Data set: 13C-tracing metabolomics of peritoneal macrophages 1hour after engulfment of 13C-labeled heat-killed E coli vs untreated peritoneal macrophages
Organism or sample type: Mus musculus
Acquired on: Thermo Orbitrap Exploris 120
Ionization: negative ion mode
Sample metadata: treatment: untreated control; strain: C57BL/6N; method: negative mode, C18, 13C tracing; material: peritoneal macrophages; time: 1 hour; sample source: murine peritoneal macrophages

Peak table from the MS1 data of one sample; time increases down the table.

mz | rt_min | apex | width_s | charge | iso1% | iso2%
83.025 | 0.20 | 4.9e5 | 5 | - | - | -
96.970 | 0.20 | 1.6e5 | 2 | - | - | -
98.025 | 0.20 | 1.6e5 | 4 | - | - | -
177.968 | 0.21 | 2.2e5 | 8 | - | - | -
160.038 | 0.21 | 9.6e4 | 4 | - | - | -
112.986 | 0.22 | 1.2e5 | 15 | - | - | -
236.971 | 0.22 | 5.6e5 | 16 | - | - | -
117.929 | 0.23 | 2.1e5 | 3 | - | - | -
126.905 | 0.23 | 1.7e5 | 6 | - | - | -
94.981 | 0.23 | 1.2e5 | 20 | - | - | -
194.906 | 0.23 | 3.4e5 | 8 | - | - | -
96.960 | 0.23 | 1.0e5 | 4 | - | - | -
129.056 | 0.24 | 1.7e5 | 6 | - | - | -
98.025 | 0.24 | 1.5e5 | 1 | - | - | -
74.025 | 0.24 | 1.3e5 | 16 | - | - | -
83.025 | 0.24 | 4.4e5 | 2 | - | - | -
173.046 | 0.24 | 1.4e5 | 2 | - | - | -
117.929 | 0.25 | 2.2e5 | 1 | - | - | -
68.014 | 0.25 | 1.6e5 | 13 | - | - | -
115.076 | 0.26 | 1.0e5 | 10 | - | - | -
121.030 | 0.26 | 8.4e4 | 3 | - | - | -
98.025 | 0.26 | 1.6e5 | 5 | - | - | -
101.024 | 0.27 | 2.4e5 | 8 | - | - | -
126.965 | 0.29 | 7.4e5 | 1 | - | - | -
101.024 | 0.30 | 2.3e5 | 3 | - | - | -
96.960 | 0.30 | 1.1e5 | 8 | - | - | -
117.929 | 0.32 | 2.1e5 | 5 | - | - | -
129.056 | 0.32 | 1.8e5 | 4 | - | - | -
126.965 | 0.32 | 7.9e5 | 2 | - | - | -
80.917 | 0.32 | 5.8e5 | 1 | - | - | -
103.040 | 0.32 | 4.4e5 | 2 | - | - | -
121.030 | 0.32 | 1.0e5 | 10 | - | - | -
75.009 | 0.33 | 1.7e5 | 7 | - | - | -
98.025 | 0.33 | 1.5e5 | 1 | - | - | -
194.906 | 0.34 | 3.2e5 | 2 | - | - | -
115.076 | 0.34 | 1.1e5 | 1 | - | - | -
120.032 | 0.34 | 2.5e5 | 2 | - | - | -
80.917 | 0.35 | 5.7e5 | 5 | - | - | -
126.965 | 0.35 | 7.7e5 | 5 | - | - | -
126.905 | 0.35 | 1.7e5 | 2 | - | - | -
93.021 | 0.35 | 1.3e5 | 14 | - | - | -
177.968 | 0.36 | 2.1e5 | 6 | - | - | -
117.929 | 0.37 | 2.1e5 | 2 | - | - | -
174.955 | 0.37 | 8.6e4 | 12 | - | - | -
103.040 | 0.38 | 4.4e5 | 4 | - | - | -
127.001 | 0.38 | 2.9e5 | 5 | - | - | -
115.076 | 0.38 | 1.1e5 | 3 | - | - | -
117.929 | 0.38 | 2.0e5 | 1 | - | - | -
83.025 | 0.40 | 4.6e5 | 6 | - | - | -
101.024 | 0.40 | 2.4e5 | 5 | - | - | -
120.032 | 0.41 | 2.2e5 | 3 | - | - | -
117.929 | 0.41 | 2.2e5 | 2 | - | - | -
177.968 | 0.41 | 2.0e5 | 2 | - | - | -
98.025 | 0.41 | 1.9e5 | 3 | - | - | -
129.056 | 0.41 | 1.6e5 | 2 | - | - | -
101.024 | 0.42 | 2.1e5 | 2 | - | - | -
87.009 | 0.42 | 1.0e5 | 8 | - | - | -
126.905 | 0.43 | 1.7e5 | 6 | - | - | -
147.959 | 0.43 | 1.3e5 | 7 | - | - | -
96.970 | 0.43 | 1.4e5 | 4 | - | - | -
177.968 | 0.44 | 2.2e5 | 2 | 1 | 6 | -
116.972 | 0.44 | 1.0e5 | 2 | - | - | -
129.056 | 0.45 | 1.6e5 | 3 | - | - | -
98.025 | 0.45 | 1.6e5 | 4 | - | - | -
83.025 | 0.47 | 4.4e5 | 2 | - | - | -
194.906 | 0.47 | 3.3e5 | 2 | - | - | -
127.001 | 0.47 | 2.9e5 | 5 | - | - | -
120.032 | 0.47 | 2.4e5 | 4 | - | - | -
74.025 | 0.48 | 1.3e5 | 2 | - | - | -
83.025 | 0.49 | 4.7e5 | 4 | - | - | -
177.968 | 0.49 | 2.2e5 | 5 | - | - | -
236.971 | 0.50 | 5.9e5 | 7 | - | - | -
160.038 | 0.50 | 1.1e5 | 4 | - | - | -
194.906 | 0.50 | 4.9e5 | 2 | - | - | -
117.929 | 0.50 | 2.4e5 | 6 | - | - | -
114.934 | 0.50 | 1.1e5 | 3 | - | - | -
365.988 | 0.51 | 9.9e4 | 2 | - | - | -
216.854 | 0.51 | 3.5e5 | 2 | - | - | -
445.969 | 0.51 | 7.7e4 | 2 | - | - | -
348.998 | 0.51 | 6.6e5 | 2 | 1 | 6 | 12
606.075 | 0.51 | 4.8e5 | 3 | 1 | 20 | 6
302.534 | 0.51 | 3.2e5 | 2 | 2 | 24 | -
101.024 | 0.51 | 2.5e5 | 6 | - | - | -
369.983 | 0.51 | 2.1e5 | 2 | - | - | -
172.998 | 0.51 | 1.7e5 | 2 | 2 | 19 | -
565.048 | 0.51 | 1.6e5 | 2 | 1 | 17 | -
368.985 | 0.51 | 1.2e5 | 2 | - | - | -
351.012 | 0.51 | 8.9e4 | 2 | - | - | -
345.003 | 0.51 | 7.5e4 | 2 | - | - | -
217.854 | 0.51 | 7.4e4 | 2 | - | - | -
173.996 | 0.51 | 7.1e4 | 2 | - | - | -
273.966 | 0.52 | 2.9e5 | 2 | 1 | 10 | -
174.992 | 0.52 | 1.9e5 | 7 | - | - | -
376.043 | 0.52 | 7.7e4 | 2 | - | - | -
315.042 | 0.52 | 4.0e5 | 2 | - | - | -
289.996 | 0.52 | 3.8e5 | 3 | - | - | -
98.025 | 0.52 | 1.7e5 | 3 | - | - | -
351.997 | 0.54 | 6.7e5 | 3 | - | - | -
354.994 | 0.54 | 4.9e5 | 4 | 1 | 19 | 67
353.995 | 0.54 | 2.6e5 | 3 | - | - | -
305.069 | 0.54 | 2.0e5 | 3 | - | - | -
192.959 | 0.54 | 1.4e5 | 3 | - | - | -
288.998 | 0.54 | 8.6e4 | 4 | - | - | -
238.940 | 0.54 | 7.2e4 | 1 | - | - | -
184.986 | 0.54 | 8.2e5 | 1 | - | - | -
338.067 | 0.54 | 5.2e5 | 4 | 1 | 13 | -
342.998 | 0.54 | 3.7e5 | 4 | - | - | -
511.247 | 0.54 | 3.5e5 | 1 | - | - | -
268.916 | 0.54 | 2.2e5 | 2 | - | - | -
210.931 | 0.54 | 2.0e5 | 4 | - | - | -
558.065 | 0.54 | 1.3e5 | 2 | - | - | -
358.948 | 0.54 | 1.3e5 | 1 | - | - | -
445.978 | 0.54 | 1.2e5 | 2 | - | - | -
152.986 | 0.54 | 1.1e5 | 4 | - | - | -
338.989 | 0.54 | 1.1e5 | 2 | - | - | -
239.034 | 0.54 | 8.4e4 | 2 | - | - | -
223.927 | 0.54 | 7.0e4 | 2 | - | - | -
167.997 | 0.55 | 6.6e5 | 2 | - | - | -
166.835 | 0.55 | 6.3e5 | 1 | - | - | -
197.895 | 0.55 | 5.9e5 | 1 | 1 | 12 | -
640.140 | 0.55 | 5.8e5 | 1 | 1 | 32 | -
225.841 | 0.55 | 5.7e5 | 2 | - | - | -
147.030 | 0.55 | 5.7e5 | 2 | - | - | -
117.019 | 0.55 | 5.5e5 | 1 | - | - | -
173.046 | 0.55 | 4.7e5 | 2 | - | - | -
261.073 | 0.55 | 3.6e5 | 2 | - | - | -
219.087 | 0.55 | 3.4e5 | 2 | - | - | -
266.968 | 0.55 | 3.3e5 | 2 | - | - | -
193.035 | 0.55 | 3.0e5 | 1 | - | - | -
120.032 | 0.55 | 2.7e5 | 6 | - | - | -
203.092 | 0.55 | 2.6e5 | 2 | - | - | -
289.033 | 0.55 | 2.4e5 | 2 | - | - | -
215.067 | 0.55 | 2.3e5 | 4 | - | - | -
215.092 | 0.55 | 2.3e5 | 2 | - | - | -
245.103 | 0.55 | 2.2e5 | 2 | - | - | -
611.145 | 0.55 | 2.1e5 | 2 | 1 | 30 | -
182.997 | 0.55 | 1.8e5 | 2 | - | - | -
201.077 | 0.55 | 1.7e5 | 3 | - | - | -
169.831 | 0.55 | 1.6e5 | 1 | - | - | -
478.087 | 0.55 | 1.6e5 | 1 | - | - | -
114.020 | 0.55 | 1.6e5 | 2 | - | - | -
230.007 | 0.55 | 1.5e5 | 2 | - | - | -
289.068 | 0.55 | 1.5e5 | 1 | - | - | -
389.051 | 0.55 | 1.5e5 | 1 | - | - | -
253.050 | 0.55 | 1.5e5 | 2 | - | - | -
203.056 | 0.55 | 1.5e5 | 2 | - | - | -
333.060 | 0.55 | 1.4e5 | 2 | - | - | -
198.893 | 0.55 | 1.4e5 | 2 | - | - | -
217.072 | 0.55 | 1.4e5 | 2 | - | - | -
266.958 | 0.55 | 1.3e5 | 1 | - | - | -
370.056 | 0.55 | 1.3e5 | 1 | - | - | -
189.077 | 0.55 | 1.1e5 | 2 | - | - | -
145.014 | 0.55 | 1.1e5 | 1 | - | - | -
266.005 | 0.55 | 1.0e5 | 2 | - | - | -
233.103 | 0.55 | 9.7e4 | 2 | - | - | -
261.098 | 0.55 | 9.3e4 | 2 | - | - | -
231.062 | 0.55 | 8.5e4 | 2 | - | - | -
255.087 | 0.55 | 8.3e4 | 2 | - | - | -
173.009 | 0.55 | 8.2e4 | 4 | - | - | -
257.007 | 0.55 | 7.8e4 | 2 | - | - | -
251.989 | 0.55 | 7.3e4 | 2 | - | - | -
386.033 | 0.55 | 7.1e4 | 1 | - | - | -
243.062 | 0.55 | 6.9e4 | 2 | - | - | -
379.972 | 0.55 | 8.1e5 | 1 | - | - | -
174.827 | 0.55 | 7.3e5 | 1 | 1 | 15 | 56
92.928 | 0.55 | 6.9e5 | 2 | - | - | -
245.043 | 0.55 | 5.7e5 | 1 | - | - | -
154.928 | 0.55 | 5.6e5 | 2 | - | - | -
346.993 | 0.55 | 5.4e5 | 2 | - | - | -
323.029 | 0.55 | 5.3e5 | 2 | 1 | 10 | -
233.078 | 0.55 | 5.1e5 | 2 | - | - | -
94.925 | 0.55 | 4.9e5 | 2 | - | - | -
292.923 | 0.55 | 4.9e5 | 2 | - | - | -
129.019 | 0.55 | 4.6e5 | 4 | - | - | -
164.838 | 0.55 | 4.6e5 | 1 | - | - | -
166.837 | 0.55 | 4.6e5 | 1 | - | - | -
188.866 | 0.55 | 4.4e5 | 2 | - | - | -
189.864 | 0.55 | 4.3e5 | 1 | - | - | -
389.060 | 0.55 | 3.9e5 | 2 | - | - | -
227.838 | 0.55 | 3.8e5 | 2 | - | - | -
137.892 | 0.55 | 3.6e5 | 3 | - | - | -
445.053 | 0.55 | 3.2e5 | 2 | - | - | -
105.019 | 0.55 | 3.2e5 | 1 | - | - | -
244.023 | 0.55 | 3.2e5 | 2 | - | - | -
98.974 | 0.55 | 3.2e5 | 1 | - | - | -
160.842 | 0.55 | 2.8e5 | 1 | - | - | -
267.072 | 0.55 | 2.8e5 | 1 | - | - | -
356.999 | 0.55 | 2.8e5 | 2 | - | - | -
168.832 | 0.55 | 2.7e5 | 1 | - | - | -
185.057 | 0.55 | 2.7e5 | 2 | - | - | -
159.066 | 0.55 | 2.7e5 | 1 | - | - | -
88.040 | 0.55 | 2.6e5 | 2 | - | - | -
158.939 | 0.55 | 2.5e5 | 1 | - | - | -
287.841 | 0.55 | 2.5e5 | 2 | - | - | -
178.884 | 0.55 | 2.4e5 | 2 | - | - | -
187.061 | 0.55 | 2.4e5 | 2 | - | - | -
231.087 | 0.55 | 2.3e5 | 2 | - | - | -
377.086 | 0.55 | 2.2e5 | 2 | - | - | -
156.925 | 0.55 | 2.2e5 | 2 | - | - | -
254.913 | 0.55 | 2.1e5 | 1 | - | - | -
179.892 | 0.55 | 2.1e5 | 1 | - | - | -
144.870 | 0.55 | 2.0e5 | 2 | - | - | -
102.056 | 0.55 | 2.0e5 | 2 | - | - | -
198.918 | 0.55 | 1.9e5 | 2 | - | - | -
206.870 | 0.55 | 1.9e5 | 2 | - | - | -
146.867 | 0.55 | 1.9e5 | 1 | - | - | -
158.925 | 0.55 | 1.8e5 | 1 | - | - | -
288.778 | 0.55 | 1.8e5 | 2 | - | - | -
149.056 | 0.55 | 1.7e5 | 1 | - | - | -
151.063 | 0.55 | 1.7e5 | 2 | - | - | -
286.843 | 0.55 | 1.7e5 | 2 | - | - | -
224.843 | 0.55 | 1.5e5 | 1 | - | - | -
322.045 | 0.55 | 1.5e5 | 2 | - | - | -
360.070 | 0.55 | 1.5e5 | 1 | - | - | -
154.975 | 0.55 | 1.5e5 | 2 | - | - | -
138.980 | 0.55 | 1.5e5 | 2 | - | - | -
421.005 | 0.55 | 1.5e5 | 1 | - | - | -
273.098 | 0.55 | 1.4e5 | 2 | - | - | -
187.885 | 0.55 | 1.4e5 | 2 | - | - | -
208.867 | 0.55 | 1.4e5 | 2 | - | - | -
205.072 | 0.55 | 1.4e5 | 2 | - | - | -
98.956 | 0.55 | 1.2e5 | 2 | - | - | -
119.035 | 0.55 | 1.2e5 | 2 | - | - | -
211.001 | 0.55 | 1.2e5 | 1 | - | - | -
103.004 | 0.55 | 1.1e5 | 2 | - | - | -
130.051 | 0.55 | 1.1e5 | 2 | - | - | -
138.971 | 0.55 | 1.1e5 | 2 | - | - | -
225.062 | 0.55 | 1.1e5 | 1 | - | - | -
110.985 | 0.55 | 1.1e5 | 1 | - | - | -
192.858 | 0.55 | 1.0e5 | 2 | - | - | -
326.989 | 0.55 | 1.0e5 | 1 | - | - | -
102.020 | 0.55 | 9.9e4 | 2 | - | - | -
138.890 | 0.55 | 9.9e4 | 3 | - | - | -
204.004 | 0.55 | 9.7e4 | 2 | - | - | -
116.972 | 0.55 | 9.4e4 | 3 | - | - | -
289.129 | 0.55 | 8.7e4 | 2 | - | - | -
229.835 | 0.55 | 8.5e4 | 1 | - | - | -
210.028 | 0.55 | 8.5e4 | 3 | - | - | -
159.030 | 0.55 | 8.1e4 | 3 | - | - | -
231.051 | 0.55 | 7.3e4 | 2 | - | - | -
288.839 | 0.55 | 7.1e4 | 2 | - | - | -
201.071 | 0.55 | 6.9e4 | 2 | - | - | -
131.035 | 0.55 | 6.7e4 | 2 | - | - | -
78.919 | 0.56 | 7.7e5 | 31 | - | - | -
112.955 | 0.56 | 7.1e5 | 1 | - | - | -
243.968 | 0.56 | 6.4e5 | 1 | - | - | -
165.040 | 0.56 | 5.5e5 | 1 | - | - | -
152.002 | 0.56 | 5.3e5 | 2 | - | - | -
122.976 | 0.56 | 4.9e5 | 1 | - | - | -
161.046 | 0.56 | 4.8e5 | 2 | - | - | -
203.067 | 0.56 | 4.7e5 | 2 | - | - | -
477.949 | 0.56 | 4.0e5 | 1 | - | - | -
140.986 | 0.56 | 3.8e5 | 1 | - | - | -
351.977 | 0.56 | 3.2e5 | 1 | - | - | -
162.839 | 0.56 | 3.1e5 | 1 | - | - | -
347.040 | 0.56 | 3.1e5 | 1 | - | - | -
115.004 | 0.56 | 2.9e5 | 2 | - | - | -
72.993 | 0.56 | 2.8e5 | 2 | - | - | -
381.969 | 0.56 | 2.6e5 | 1 | - | - | -
212.023 | 0.56 | 2.6e5 | 1 | - | - | -
178.894 | 0.56 | 2.5e5 | 1 | - | - | -
539.949 | 0.56 | 2.5e5 | 1 | - | - | -
154.869 | 0.56 | 2.5e5 | 2 | - | - | -
169.834 | 0.56 | 2.4e5 | 2 | - | - | -
189.861 | 0.56 | 2.2e5 | 1 | - | - | -
173.057 | 0.56 | 2.2e5 | 1 | - | - | -
167.837 | 0.56 | 2.2e5 | 2 | - | - | -
226.012 | 0.56 | 2.2e5 | 1 | - | - | -
111.020 | 0.56 | 2.1e5 | 1 | - | - | -
95.952 | 0.56 | 2.1e5 | 1 | - | - | -
211.929 | 0.56 | 2.0e5 | 4 | - | - | -
191.860 | 0.56 | 1.9e5 | 1 | - | - | -
179.056 | 0.56 | 1.4e5 | 2 | - | - | -
215.869 | 0.56 | 1.3e5 | 1 | - | - | -
144.030 | 0.56 | 1.3e5 | 1 | - | - | -
149.046 | 0.56 | 1.2e5 | 1 | - | - | -
112.937 | 0.56 | 1.1e5 | 2 | - | - | -
215.056 | 0.56 | 1.1e5 | 2 | - | - | -
226.840 | 0.56 | 1.1e5 | 2 | - | - | -
99.926 | 0.56 | 1.0e5 | 2 | - | - | -
425.081 | 0.56 | 1.0e5 | 2 | - | - | -
353.974 | 0.56 | 1.0e5 | 2 | - | - | -
463.954 | 0.56 | 9.6e4 | 1 | - | - | -
245.067 | 0.56 | 9.4e4 | 2 | - | - | -
199.805 | 0.56 | 9.2e4 | 3 | - | - | -
119.947 | 0.56 | 9.2e4 | 1 | - | - | -
289.093 | 0.56 | 8.5e4 | 2 | - | - | -
226.996 | 0.56 | 7.7e4 | 2 | - | - | -
303.109 | 0.56 | 7.3e4 | 2 | - | - | -
85.999 | 0.56 | 7.3e4 | 1 | - | - | -
268.870 | 0.56 | 7.2e4 | 2 | - | - | -
80.917 | 0.56 | 8.1e5 | 7 | - | - | -
189.040 | 0.56 | 6.1e5 | 1 | - | - | -
352.082 | 0.56 | 5.1e5 | 1 | - | - | -
183.016 | 0.56 | 5.1e5 | 1 | - | - | -
302.055 | 0.56 | 4.2e5 | 1 | - | - | -
87.009 | 0.56 | 3.8e5 | 2 | - | - | -
216.928 | 0.56 | 2.9e5 | 3 | - | - | -
197.808 | 0.56 | 2.4e5 | 2 | - | - | -
320.056 | 0.56 | 2.1e5 | 2 | - | - | -
157.863 | 0.56 | 2.1e5 | 2 | - | - | -
155.002 | 0.56 | 1.8e5 | 5 | - | - | -
150.890 | 0.56 | 1.7e5 | 2 | - | - | -
156.866 | 0.56 | 1.6e5 | 2 | - | - | -
247.094 | 0.56 | 1.5e5 | 2 | - | - | -
307.074 | 0.56 | 1.5e5 | 1 | - | - | -
272.089 | 0.56 | 1.5e5 | 1 | - | - | -
195.811 | 0.56 | 1.2e5 | 3 | - | - | -
247.082 | 0.56 | 1.1e5 | 2 | - | - | -
151.874 | 0.56 | 1.1e5 | 2 | - | - | -
137.987 | 0.56 | 9.8e4 | 1 | - | - | -
116.035 | 0.56 | 9.7e4 | 2 | - | - | -
217.083 | 0.56 | 9.5e4 | 2 | - | - | -
322.071 | 0.56 | 9.3e4 | 2 | - | - | -
426.022 | 0.56 | 9.1e4 | 4 | - | - | -
110.976 | 0.56 | 7.8e5 | 1 | - | - | -
304.061 | 0.56 | 5.3e5 | 3 | 1 | 22 | -
404.053 | 0.56 | 5.1e5 | 1 | - | - | -
140.012 | 0.56 | 4.3e5 | 1 | - | - | -
175.072 | 0.56 | 3.8e5 | 2 | - | - | -
98.967 | 0.56 | 2.5e5 | 4 | - | - | -
126.905 | 0.56 | 2.3e5 | 4 | - | - | -
157.062 | 0.56 | 2.0e5 | 2 | - | - | -
321.966 | 0.56 | 1.4e5 | 2 | - | - | -
196.028 | 0.56 | 1.3e5 | 1 | - | - | -
86.025 | 0.56 | 1.2e5 | 30 | - | - | -
402.038 | 0.56 | 1.1e5 | 1 | - | - | -
171.947 | 0.56 | 9.1e4 | 2 | - | - | -
280.036 | 0.56 | 7.8e4 | 2 | - | - | -
96.020 | 0.56 | 7.3e4 | 1 | - | - | -
186.077 | 0.56 | 6.7e4 | 2 | - | - | -
444.033 | 0.57 | 3.5e5 | 1 | - | - | -
168.043 | 0.57 | 2.5e5 | 2 | - | - | -
314.905 | 0.57 | 1.9e5 | 3 | - | - | -
208.908 | 0.57 | 1.8e5 | 2 | - | - | -
218.035 | 0.57 | 1.5e5 | 2 | - | - | -
173.082 | 0.57 | 1.5e5 | 1 | - | - | -
237.989 | 0.57 | 1.3e5 | 2 | - | - | -
412.882 | 0.57 | 1.1e5 | 2 | - | - | -
210.905 | 0.57 | 9.7e4 | 2 | - | - | -
220.032 | 0.57 | 6.9e4 | 1 | - | - | -
267.967 | 0.57 | 6.8e4 | 1 | - | - | -
189.004 | 0.57 | 2.2e5 | 1 | - | - | -
161.009 | 0.57 | 7.3e4 | 1 | - | - | -
140.012 | 0.58 | 3.7e5 | 2 | - | - | -
288.929 | 0.58 | 8.7e4 | 2 | - | - | -
383.966 | 0.58 | 8.6e4 | 2 | - | - | -
365.992 | 0.58 | 8.0e4 | 1 | - | - | -
698.079 | 0.59 | 2.7e5 | 1 | - | - | -
760.079 | 0.59 | 2.3e5 | 1 | - | - | -
285.989 | 0.59 | 3.2e5 | 5 | - | - | -
74.025 | 0.59 | 2.8e5 | 1 | - | - | -
540.054 | 0.59 | 2.5e5 | 1 | - | - | -
150.890 | 0.59 | 1.1e5 | 2 | - | - | -
192.913 | 0.59 | 7.9e4 | 2 | - | - | -
222.924 | 0.59 | 7.2e4 | 2 | - | - | -
243.966 | 0.60 | 3.1e5 | 4 | - | - | -
181.966 | 0.60 | 2.8e5 | 3 | - | - | -
431.091 | 0.60 | 2.2e5 | 2 | - | - | -
126.905 | 0.60 | 1.7e5 | 11 | - | - | -
214.049 | 0.60 | 1.6e5 | 1 | - | - | -
787.116 | 0.60 | 1.4e5 | 1 | - | - | -
79.957 | 0.60 | 1.2e5 | 1 | - | - | -
493.996 | 0.60 | 1.1e5 | 2 | - | - | -
252.878 | 0.60 | 8.3e4 | 2 | - | - | -
444.976 | 0.60 | 7.4e4 | 1 | - | - | -
221.984 | 0.60 | 7.9e5 | 2 | - | - | -
472.014 | 0.60 | 6.4e5 | 1 | 1 | 7 | 14
104.035 | 0.60 | 3.1e5 | 2 | - | - | -
597.028 | 0.60 | 2.6e5 | 1 | - | - | -
346.999 | 0.60 | 2.2e5 | 1 | - | - | -
501.047 | 0.60 | 2.0e5 | 1 | - | - | -
131.046 | 0.60 | 2.0e5 | 2 | - | - | -
242.080 | 0.60 | 1.7e5 | 4 | - | - | -
471.071 | 0.60 | 1.0e5 | 1 | - | - | -
201.026 | 0.60 | 7.9e4 | 4 | - | - | -
307.074 | 0.60 | 7.5e4 | 2 | - | - | -
250.021 | 0.60 | 7.1e4 | 1 | - | - | -
335.069 | 0.60 | 4.4e5 | 1 | - | - | -
612.136 | 0.60 | 4.3e5 | 1 | - | - | -
624.066 | 0.60 | 3.4e5 | 1 | - | - | -
223.933 | 0.60 | 3.2e5 | 2 | - | - | -
384.088 | 0.60 | 2.4e5 | 2 | - | - | -
125.007 | 0.60 | 2.3e5 | 2 | - | - | -
749.081 | 0.60 | 2.0e5 | 1 | - | - | -
487.121 | 0.60 | 1.9e5 | 1 | - | - | -
521.033 | 0.60 | 1.7e5 | 1 | - | - | -
475.190 | 0.60 | 1.6e5 | 1 | - | - | -
316.117 | 0.60 | 1.5e5 | 1 | - | - | -
205.922 | 0.60 | 1.5e5 | 2 | - | - | -
585.098 | 0.60 | 1.3e5 | 1 | - | - | -
381.110 | 0.60 | 1.2e5 | 1 | - | - | -
374.037 | 0.60 | 1.2e5 | 1 | - | - | -
206.010 | 0.60 | 1.2e5 | 2 | - | - | -
430.954 | 0.60 | 1.2e5 | 1 | - | - | -
238.088 | 0.60 | 1.0e5 | 1 | - | - | -
235.076 | 0.60 | 1.0e5 | 1 | - | - | -
130.051 | 0.60 | 1.0e5 | 2 | - | - | -
125.005 | 0.60 | 9.1e4 | 2 | - | - | -
411.004 | 0.60 | 9.0e4 | 2 | - | - | -
